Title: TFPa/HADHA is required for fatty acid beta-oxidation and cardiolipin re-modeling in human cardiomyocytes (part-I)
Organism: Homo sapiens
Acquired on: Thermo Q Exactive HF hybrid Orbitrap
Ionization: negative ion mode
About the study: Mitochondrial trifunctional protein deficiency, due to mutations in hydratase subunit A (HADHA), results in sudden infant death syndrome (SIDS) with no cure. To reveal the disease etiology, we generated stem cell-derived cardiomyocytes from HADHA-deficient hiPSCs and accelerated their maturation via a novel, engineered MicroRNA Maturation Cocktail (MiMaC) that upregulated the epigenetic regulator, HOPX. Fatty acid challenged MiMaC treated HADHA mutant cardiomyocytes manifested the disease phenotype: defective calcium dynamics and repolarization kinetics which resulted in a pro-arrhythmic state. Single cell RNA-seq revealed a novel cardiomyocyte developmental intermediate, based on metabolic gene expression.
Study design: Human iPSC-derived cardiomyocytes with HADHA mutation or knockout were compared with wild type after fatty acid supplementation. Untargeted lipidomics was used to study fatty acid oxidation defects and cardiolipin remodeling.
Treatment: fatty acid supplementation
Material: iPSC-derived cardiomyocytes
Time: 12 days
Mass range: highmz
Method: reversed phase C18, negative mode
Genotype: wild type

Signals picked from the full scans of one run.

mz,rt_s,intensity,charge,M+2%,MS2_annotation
1567.179,370,1.7e5,1,-,
1335.851,371,2.6e6,1,35,
1395.873,371,1.3e6,1,39,
1516.130,371,6.1e5,1,45,
1381.857,371,4.6e5,1,37,
1524.136,372,5.8e5,1,49,
1398.851,373,2.9e5,1,34,
1538.112,373,1.6e5,1,-,
1371.826,373,8.6e5,1,82,
1369.857,373,6.1e5,1,-,
1355.841,373,2.3e5,-,-,
1309.836,373,1.3e6,1,32,
1546.119,373,2.0e5,1,64,
1345.813,373,6.2e5,1,59,
1463.861,373,1.4e5,1,35,
1356.845,374,1.8e5,1,-,
1524.142,378,1.5e5,1,51,
1574.148,378,1.4e5,-,-,
1580.139,379,1.1e6,1,55,
1535.156,379,1.5e5,-,-,
1558.159,379,2.8e6,1,54,
1583.149,379,2.5e5,-,-,
1550.171,380,2.8e5,1,50,
1554.122,380,2.4e5,-,-,
1532.143,380,6.4e5,1,57,
1556.132,380,1.4e5,-,-,
1555.127,381,2.3e5,-,-,
1526.191,381,4.6e5,1,48,
1912.354,381,2.0e5,1,78,
1343.135,382,3.1e5,1,41,
1274.798,383,1.7e5,1,30,
1267.105,384,1.8e5,1,37,
1406.097,386,1.6e5,1,-,
1454.094,387,2.5e5,-,-,
1455.098,387,2.2e5,-,-,
1432.113,388,3.6e5,1,44,
1532.140,388,1.8e5,1,59,
1510.158,388,2.8e5,1,42,
1480.109,388,8.1e5,1,48,
1458.128,389,1.4e6,1,46,C82H159N2O14P2-
1526.154,390,7.8e5,1,49,
1548.135,390,4.1e5,1,50,
1484.141,390,1.9e5,1,43,
1508.139,390,1.7e5,1,-,
1594.179,390,1.7e5,1,53,
1556.245,390,1.5e5,1,58,
1541.238,391,9.0e5,1,56,
1609.263,392,8.0e5,1,56,
1517.236,392,2.6e5,1,42,
1591.252,392,1.5e5,1,62,
1687.370,393,4.0e5,-,-,
1684.368,394,1.4e6,1,64,
1659.357,394,9.5e5,1,40,
1670.353,394,7.6e5,1,65,
1567.252,394,2.6e5,1,52,
1752.355,394,2.5e5,1,66,
1688.357,394,1.8e5,1,-,
1766.371,394,1.7e5,1,74,
1740.354,394,1.4e5,-,-,
1658.354,394,9.0e5,-,-,
1644.339,394,5.0e5,1,57,
1726.341,395,1.7e5,1,69,
1741.359,395,1.4e5,-,-,
1632.339,396,2.1e5,1,89,
1590.269,409,2.1e5,1,56,
1562.190,409,1.5e5,1,-,
1337.869,411,1.5e6,1,34,
1397.892,411,6.8e5,1,37,
1373.846,411,4.4e5,1,63,
1383.875,411,3.0e5,1,34,
1419.874,411,1.7e5,1,33,
1465.879,411,1.4e5,1,40,
1400.868,411,1.4e5,1,32,
1688.403,434,3.2e5,1,68,
1674.386,434,1.9e5,1,61,
1468.936,481,1.6e5,-,-,
1397.941,482,5.7e5,1,-,
1417.917,482,5.0e5,1,45,
1493.946,483,2.7e6,-,-,
1395.934,483,1.5e6,1,-,
1576.954,483,2.7e5,1,-,
1519.961,483,2.6e5,1,-,
1551.904,483,2.0e5,-,-,
1553.905,483,1.6e5,-,-,
1495.953,484,1.2e6,1,-,
1497.978,484,1.1e6,1,42,
1446.948,484,7.1e5,-,-,
1578.929,484,2.0e5,1,40,
1472.968,484,9.5e6,1,-,
1494.949,484,2.5e6,-,-,
1503.888,484,1.9e5,-,-,
1552.907,484,1.7e5,-,-,
1506.924,484,1.4e5,1,-,
1471.963,485,1.0e7,-,-,
1525.935,485,4.3e5,1,-,
1500.993,485,1.6e5,-,-,
1421.950,485,1.6e7,1,40,
1443.931,485,4.0e6,1,44,
1474.974,485,1.7e6,1,6,
1575.951,485,3.1e5,-,-,
